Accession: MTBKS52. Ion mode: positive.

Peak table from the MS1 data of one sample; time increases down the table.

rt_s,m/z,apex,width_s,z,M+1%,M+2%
1038,581.533,5.2e1,6,-,-,-
1038,628.532,4.9e1,5,-,-,-
1038,588.510,4.7e1,4,-,-,-
1038,362.911,4.6e1,9,-,-,-
1038,583.543,4.0e1,3,-,-,-
1038,665.626,3.5e1,4,-,-,-
1038,619.396,2.6e1,7,-,-,-
1039,675.600,3.9e1,6,-,-,-
1039,422.303,3.9e1,4,-,-,-
1039,217.098,2.9e1,22,-,-,-
1039,537.877,2.7e1,5,-,-,-
1039,647.572,5.3e1,5,-,-,-
1039,629.523,5.0e1,15,-,-,-
1039,534.453,4.2e1,5,-,-,-
1039,401.910,3.8e1,7,-,-,-
1039,498.862,3.6e1,9,-,-,-
1039,959.492,2.9e1,7,-,-,-
1039,532.448,2.8e1,8,-,-,-
1039,533.430,2.2e1,4,-,-,-
1039,766.678,1.9e1,5,-,-,-
1039,771.663,1.8e1,7,-,-,-
1040,591.510,5.6e1,8,-,-,-
1040,670.569,5.2e1,17,-,-,-
1040,549.474,3.6e1,8,-,-,-
1040,530.795,2.3e1,3,-,-,-
1040,540.510,5.5e1,8,-,-,-
1040,668.575,4.8e1,5,-,-,-
1040,685.587,3.5e1,5,-,-,-
1040,520.441,3.2e1,3,-,-,-
1040,215.120,3.2e1,26,-,-,-
1040,229.134,3.0e1,4,-,-,-
1040,584.451,2.2e1,5,-,-,-
1040,767.685,1.6e1,5,-,-,-
1041,338.321,5.5e1,8,-,-,-
1041,551.478,4.4e1,10,-,-,-
1041,531.341,3.3e1,5,-,-,-
1041,197.972,2.9e1,6,-,-,-
1041,560.477,4.6e1,9,-,-,-
1041,673.582,4.0e1,6,-,-,-
1041,573.466,3.3e1,4,-,-,-
1041,146.978,2.1e1,4,-,-,-
1041,339.319,1.6e1,5,-,-,-
1042,643.537,5.1e1,9,-,-,-
1042,530.425,1.9e1,4,-,-,-
1042,778.701,1.4e1,6,-,-,-
1042,589.497,4.8e1,15,-,-,-
1042,823.476,3.2e1,4,-,-,-
1042,508.446,3.0e1,6,-,-,-
1042,713.618,2.2e1,3,-,-,-
1043,628.520,5.6e1,4,-,-,-
1043,670.572,5.1e1,11,-,-,-
1043,469.888,4.3e1,10,-,-,-
1043,681.581,4.2e1,6,-,-,-
1043,487.336,4.1e1,8,-,-,-
1043,498.463,2.7e1,9,-,-,-
1043,528.512,2.3e1,6,-,-,-
1043,518.434,2.2e1,4,-,-,-
1043,574.485,4.7e1,18,-,-,-
1043,657.559,4.2e1,9,-,-,-
1043,570.539,3.9e1,3,-,-,-
1043,729.598,2.6e1,4,-,-,-
1043,557.425,2.1e1,6,-,-,-
1043,514.502,1.9e1,5,-,-,-
1043,440.932,1.7e1,5,-,-,-
1043,513.480,1.6e1,7,-,-,-
1044,520.448,3.0e1,7,-,-,-
1044,717.641,3.0e1,6,-,-,-
1044,571.455,2.8e1,4,-,-,-
1044,738.642,2.7e1,3,-,-,-
1044,508.901,2.1e1,5,-,-,-
1044,672.579,5.6e1,3,-,-,-
1044,547.440,2.8e1,4,-,-,-
1044,561.481,2.7e1,5,-,-,-
1044,559.444,2.6e1,6,-,-,-
1044,668.647,2.3e1,4,-,-,-
1044,136.026,1.0e1,4,-,-,-
1045,595.540,5.2e1,4,-,-,-
1045,614.513,5.1e1,3,-,-,-
1045,684.150,4.4e1,6,1,64,-
1045,551.485,3.9e1,6,-,-,-
1045,611.587,3.6e1,5,-,-,-
1045,724.622,3.6e1,16,-,-,-
1045,540.504,5.5e1,6,-,-,-
1045,524.471,5.3e1,4,-,-,-
1045,534.452,4.2e1,3,-,-,-
1045,651.611,3.9e1,4,-,-,-
1045,669.540,3.8e1,5,-,-,-
1045,750.687,3.7e1,4,-,-,-
1045,573.452,3.5e1,5,-,-,-
1045,698.157,3.5e1,5,-,-,-
1045,186.147,1.9e1,3,-,-,-
1045,529.379,1.8e1,4,-,-,-
1046,700.615,5.0e1,2,-,-,-
1046,548.467,4.6e1,6,-,-,-
1046,673.828,2.0e1,7,-,-,-
1046,579.525,4.8e1,5,-,-,-
1046,535.454,3.8e1,10,-,-,-
1046,498.872,3.2e1,4,-,-,-
1046,532.438,2.5e1,5,-,-,-
1046,530.804,2.2e1,4,-,-,-
1047,273.157,5.2e1,6,-,-,-
1047,694.637,4.5e1,6,-,-,-
1047,575.477,4.3e1,14,-,-,-
1047,714.611,4.0e1,18,-,-,-
1047,215.124,2.5e1,4,-,-,-
1047,494.433,2.2e1,5,-,-,-
1047,129.991,5.3e1,47,-,-,-
1047,734.698,3.6e1,3,-,-,-
1047,613.487,3.5e1,5,-,-,-
1047,702.801,1.7e1,8,-,-,-
1048,667.540,5.2e1,9,-,-,-
1048,634.823,3.9e1,5,-,-,-
1048,442.281,3.4e1,6,-,-,-
1048,675.463,1.6e1,5,-,-,-
1048,687.489,4.1e1,5,-,-,-
1048,546.457,3.7e1,7,-,-,-
1048,523.466,3.0e1,12,-,-,-
1048,498.866,2.4e1,4,-,-,-
1048,541.518,2.1e1,4,-,-,-
1048,513.470,1.7e1,6,-,-,-
1049,720.651,5.2e1,8,-,-,-
1049,722.627,4.6e1,5,-,-,-
1049,629.512,4.1e1,5,-,-,-
1049,508.452,3.6e1,4,-,-,-
1049,813.416,5.6e1,4,-,-,-
1049,661.586,5.3e1,6,-,-,-
1049,549.457,3.4e1,4,-,-,-
1049,570.557,3.3e1,12,-,-,-
1049,726.626,2.6e1,5,-,-,-
1049,959.500,1.9e1,5,-,-,-
1050,565.497,4.5e1,4,-,-,-
1050,766.431,4.3e1,3,-,-,-
1050,671.563,4.0e1,10,-,-,-
1050,625.598,3.5e1,5,-,-,-
1050,830.521,2.5e1,3,-,-,-
1050,756.648,2.4e1,6,-,-,-
1050,511.459,1.9e1,5,-,-,-
1050,567.520,5.5e1,5,-,-,-
1050,904.436,5.3e1,3,-,-,-
1050,486.452,1.4e1,4,-,-,-
1051,716.624,5.0e1,4,-,-,-
1051,619.531,4.9e1,6,-,-,-
1051,684.588,4.5e1,8,-,-,-
1051,601.496,4.5e1,11,-,-,-
1051,679.646,3.2e1,4,-,-,-
1051,527.499,1.7e1,7,-,-,-
1051,595.554,5.0e1,4,-,-,-
1051,732.634,4.4e1,4,-,-,-
1051,587.484,4.4e1,10,-,-,-
1051,586.489,4.1e1,14,-,-,-
1051,537.476,3.8e1,19,-,-,-
1051,623.410,3.6e1,8,-,-,-
1051,697.590,3.0e1,5,-,-,-
1051,542.420,1.2e1,4,-,-,-
1052,619.540,5.5e1,5,-,-,-
1052,668.551,4.7e1,4,-,-,-
1052,455.287,3.0e1,5,-,-,-
1052,519.425,2.2e1,4,-,-,-
1052,684.144,2.0e1,5,-,-,-
1052,637.789,1.4e1,5,-,-,-
1052,686.592,5.5e1,7,-,-,-
1052,730.643,4.4e1,7,-,-,-
1052,710.626,4.2e1,6,-,-,-
1052,565.511,4.2e1,2,-,-,-
1053,696.613,5.6e1,4,-,-,-
1053,540.504,5.2e1,21,-,-,-
1053,681.594,4.9e1,3,-,-,-
1053,628.525,4.7e1,6,-,-,-
1053,683.581,3.8e1,9,-,-,-
1053,583.539,3.6e1,2,-,-,-
1053,215.122,3.1e1,8,-,-,-
1053,525.474,2.9e1,8,-,-,-
1053,562.485,5.5e1,12,-,-,-
1053,524.479,5.0e1,7,-,-,-
1053,718.631,4.8e1,5,1,60,-
1053,469.885,4.4e1,3,-,-,-
1053,561.476,4.3e1,3,-,-,-
1053,526.490,4.3e1,9,-,-,-
1053,600.498,4.2e1,5,-,-,-
1053,823.468,3.9e1,3,-,-,-
1053,560.468,3.6e1,8,-,-,-
1053,770.680,3.3e1,6,-,-,-
1053,399.287,3.0e1,7,-,-,-
1053,585.469,2.8e1,5,-,-,-
1053,903.637,1.4e1,6,-,-,-
1053,527.516,1.2e1,4,-,-,-
1054,186.148,3.7e1,3,-,-,-
1054,182.186,3.3e1,7,-,-,-
1054,112.089,2.3e1,6,-,-,-
1054,537.874,2.3e1,11,-,-,-
1054,603.508,5.3e1,8,-,-,-
1054,536.482,5.1e1,14,-,-,-
1054,612.585,3.1e1,5,-,-,-
1055,554.510,5.5e1,6,-,-,-
1055,724.635,3.3e1,4,-,-,-
1055,542.529,2.5e1,5,-,-,-
1055,486.471,1.6e1,4,-,-,-
1055,607.532,4.7e1,4,-,-,-
1055,538.487,4.5e1,7,-,-,-
1055,669.538,4.1e1,4,-,-,-
1055,558.455,2.7e1,17,-,-,-
1055,772.663,2.6e1,5,-,-,-
1056,657.544,4.1e1,4,-,-,-
1056,304.964,2.4e1,5,-,-,-
1056,693.536,1.8e1,4,-,-,-
1056,623.567,5.1e1,5,-,-,-
1056,556.540,2.4e1,4,-,-,-
1056,705.758,1.6e1,5,-,-,-
1057,670.566,5.1e1,3,-,-,-
1057,730.626,3.8e1,6,-,-,-
1057,522.461,3.3e1,7,-,-,-
1057,526.497,3.0e1,3,-,-,-
1057,681.545,2.8e1,6,-,-,-
1057,704.616,5.5e1,5,-,-,-
1057,593.521,5.2e1,4,-,-,-
1057,401.916,4.7e1,7,-,-,-
1057,102.093,1.8e1,6,-,-,-
1058,574.474,4.1e1,2,-,-,-
1058,766.660,2.9e1,3,-,-,-
1058,694.595,4.7e1,4,-,-,-
1058,530.806,3.3e1,4,-,-,-
1059,141.141,3.3e1,4,-,-,-
1059,597.471,2.0e1,7,-,-,-
1059,1181.628,1.8e1,5,-,-,-
1059,519.427,1.6e1,3,-,-,-
1059,575.491,3.5e1,4,-,-,-
1059,1278.588,3.2e1,11,-,-,-
1059,326.863,3.0e1,3,-,-,-
1059,773.744,2.9e1,6,-,-,-
1059,722.594,2.7e1,5,-,-,-
1059,1007.675,2.0e1,3,-,-,-
1059,399.288,1.7e1,5,-,-,-
1060,1221.639,5.4e1,10,-,-,-
1060,1142.615,3.5e1,4,-,-,-
1060,707.612,3.4e1,4,-,-,-
1060,575.482,2.9e1,7,-,-,-
1060,1278.564,2.5e1,7,-,-,-
1060,129.992,4.4e1,4,-,-,-
1060,945.742,4.3e1,5,-,-,-
1060,536.474,4.1e1,3,-,-,-
1060,510.463,3.0e1,5,-,-,-
1060,535.458,2.2e1,5,-,-,-
1060,903.663,1.9e1,5,-,-,-
1061,686.596,5.0e1,5,-,-,-
1061,1013.728,4.1e1,11,-,-,-
1061,1074.651,3.9e1,10,-,-,-
1061,1382.612,3.3e1,5,-,-,-
1061,1106.592,1.6e1,3,-,-,-
1061,630.545,5.4e1,4,-,-,-
1061,1178.669,4.7e1,10,-,-,-
1061,657.534,4.7e1,7,-,-,-
1061,682.590,4.1e1,5,-,-,-
1061,1314.622,3.4e1,7,-,-,-
1061,773.724,3.3e1,7,-,-,-
1061,551.501,3.3e1,4,-,-,-
1061,555.532,2.2e1,8,-,-,-
1061,823.460,1.8e1,4,-,-,-
1061,544.431,1.7e1,6,-,-,-
1061,1008.676,1.5e1,3,-,-,-
1062,692.617,5.5e1,8,-,-,-
1062,870.702,5.3e1,9,-,-,-
1062,273.159,4.7e1,12,-,-,-
1062,546.458,2.6e1,4,-,-,-
1062,533.441,2.4e1,10,-,-,-
1062,1126.666,2.1e1,5,-,-,-
1062,1482.505,1.8e1,5,-,-,-
1062,338.328,1.8e1,5,-,-,-
1062,602.517,5.2e1,7,-,-,-
1062,688.613,4.6e1,4,-,-,-
1062,1006.669,4.6e1,6,-,-,-
1062,1045.667,2.3e1,10,-,-,-
1062,1450.616,1.9e1,3,-,-,-
1063,809.790,5.6e1,8,-,-,-
1063,560.474,4.7e1,7,-,-,-
1063,1081.710,3.9e1,9,-,-,-
1063,709.631,2.7e1,4,-,-,-
1063,1223.613,2.5e1,4,-,-,-
1063,605.522,5.3e1,9,-,-,-
1063,637.589,5.0e1,10,-,-,-
1063,938.667,4.6e1,5,-,-,-
1063,567.524,4.0e1,5,-,-,-
1063,553.506,3.6e1,6,-,-,-
1063,534.452,3.5e1,7,-,-,-
1063,683.571,3.2e1,3,-,-,-
1064,645.556,5.1e1,8,-,-,-
1064,574.485,4.9e1,9,-,-,-
1064,598.576,3.3e1,6,-,-,-
1064,1217.663,3.0e1,6,-,-,-
1064,611.467,2.4e1,4,-,-,-
1064,431.883,1.9e1,4,-,-,-
1064,617.522,5.5e1,6,-,-,-
1064,635.561,5.3e1,9,-,-,-
1064,577.487,5.2e1,8,-,-,-
1064,586.479,3.3e1,5,-,-,-
1064,691.614,3.1e1,7,-,-,-
1064,549.481,3.0e1,4,-,-,-
1064,559.450,2.5e1,5,-,-,-
1065,688.595,5.5e1,3,-,-,-
1065,538.499,5.1e1,4,-,-,-
1065,656.547,4.3e1,4,-,-,-
1065,547.440,3.7e1,4,-,-,-
1065,671.563,3.7e1,5,-,-,-
1065,710.618,3.4e1,4,-,-,-
1065,663.582,4.9e1,7,-,-,-
1065,675.590,4.1e1,3,-,-,-
1065,526.480,3.9e1,3,-,-,-
1065,742.646,2.8e1,4,-,-,-
1065,1421.682,2.7e1,4,-,-,-
1066,1022.558,4.9e1,3,-,-,-
1066,718.647,4.7e1,8,-,-,-
1066,105.958,3.1e1,8,-,-,-
1066,508.448,2.6e1,11,-,-,-
1067,591.505,5.2e1,6,-,-,-
1067,642.544,5.0e1,3,-,-,-
1067,700.612,4.5e1,14,-,-,-
1067,670.556,4.3e1,11,-,-,-
1067,496.455,2.3e1,4,-,-,-
1067,484.459,1.5e1,3,-,-,-
1067,593.520,5.3e1,3,-,-,-
1067,614.503,4.4e1,3,-,-,-
1067,524.482,4.0e1,7,-,-,-
1067,563.475,3.9e1,4,-,-,-
1067,512.481,3.1e1,8,-,-,-
1067,909.716,2.6e1,9,-,-,-
1067,527.499,1.8e1,5,-,-,-
1068,554.522,5.6e1,14,-,-,-
1068,538.489,5.4e1,3,-,-,-
1068,129.990,4.7e1,5,-,-,-
1068,722.354,2.1e1,4,-,-,-
1070,101.511,4.0e1,2,-,-,-
1070,178.989,3.5e1,3,-,-,-
1071,108.965,2.0e1,9,-,-,-
1071,112.967,5.1e1,3,-,-,-
1071,126.963,3.0e1,5,-,-,-
1071,225.889,2.8e1,5,-,-,-
1072,199.982,2.6e1,3,-,-,-
1072,229.865,1.2e1,6,-,-,-
1073,271.879,3.1e1,6,-,-,-
1073,525.652,3.0e1,4,-,-,-
1073,124.962,2.6e1,7,-,-,-
1073,491.679,1.8e1,5,-,-,-
1073,178.986,1.8e1,5,-,-,-
1073,429.716,3.7e1,4,-,-,-
1073,374.768,2.6e1,4,-,-,-
1073,343.786,2.4e1,3,-,-,-
1074,172.956,5.4e1,4,-,-,-
1074,217.857,4.5e1,6,-,-,-
1074,133.932,3.4e1,4,-,-,-
1074,212.875,3.0e1,4,-,-,-
1074,174.952,2.8e1,4,-,-,-
1074,131.936,5.0e1,4,-,-,-
1074,112.523,1.2e1,3,-,-,-
1074,110.977,1.0e1,5,-,-,-
1075,138.968,2.0e1,4,-,-,-
1075,421.762,1.8e1,5,-,-,-
1075,356.802,1.6e1,4,-,-,-
1075,153.982,2.9e1,3,-,-,-
1076,145.938,4.2e1,11,-,-,-
1076,100.515,2.1e1,4,-,-,-
1076,148.963,9.1e0,4,-,-,-
1076,408.760,3.7e1,4,-,-,-
1076,453.753,3.5e1,3,-,-,-
1076,110.523,3.1e1,6,-,-,-
1077,109.023,1.2e1,10,-,-,-
1077,127.456,1.1e1,4,-,-,-
1077,521.683,7.1e0,4,-,-,-
1077,156.967,4.6e1,11,-,-,-
1077,414.722,4.4e1,4,-,-,-
1078,405.770,2.3e1,3,-,-,-
1078,117.936,1.9e1,7,-,-,-
1078,576.633,1.5e1,5,-,-,-
1078,171.992,5.5e1,12,-,-,-
1078,405.761,2.9e1,6,1,41,-
1078,191.927,1.1e1,5,-,-,-
1078,580.617,1.1e1,5,-,-,-
1078,103.961,9.5e0,2,-,-,-
1079,309.827,3.1e1,9,-,-,-
1079,187.955,2.1e1,6,-,-,-
1079,206.928,6.1e0,4,-,-,-
1079,275.875,3.6e1,4,-,-,-
1079,236.941,3.1e1,10,-,-,-
1079,173.948,1.2e1,6,-,-,-
1079,529.669,7.1e0,5,-,-,-
1080,142.966,4.8e1,8,-,-,-
1080,249.379,2.2e1,4,-,-,-
1080,100.514,2.0e1,3,-,-,-
1080,148.468,1.1e1,6,-,-,-
1080,121.962,7.1e0,5,-,-,-
1080,338.828,4.9e1,10,-,-,-
1080,310.836,4.5e1,6,-,-,-
1080,420.766,1.3e1,4,-,-,-
1081,210.919,5.2e1,11,-,-,-
1081,185.959,4.3e1,10,-,-,-
1081,149.953,3.0e1,5,-,-,-
1081,133.975,2.7e1,5,-,-,-
1081,125.472,2.4e1,13,-,-,-
1081,131.973,2.3e1,2,-,-,-
1081,152.994,1.7e1,6,-,-,-
1081,140.998,1.4e1,6,-,-,-
1081,113.021,7.1e0,7,-,-,-
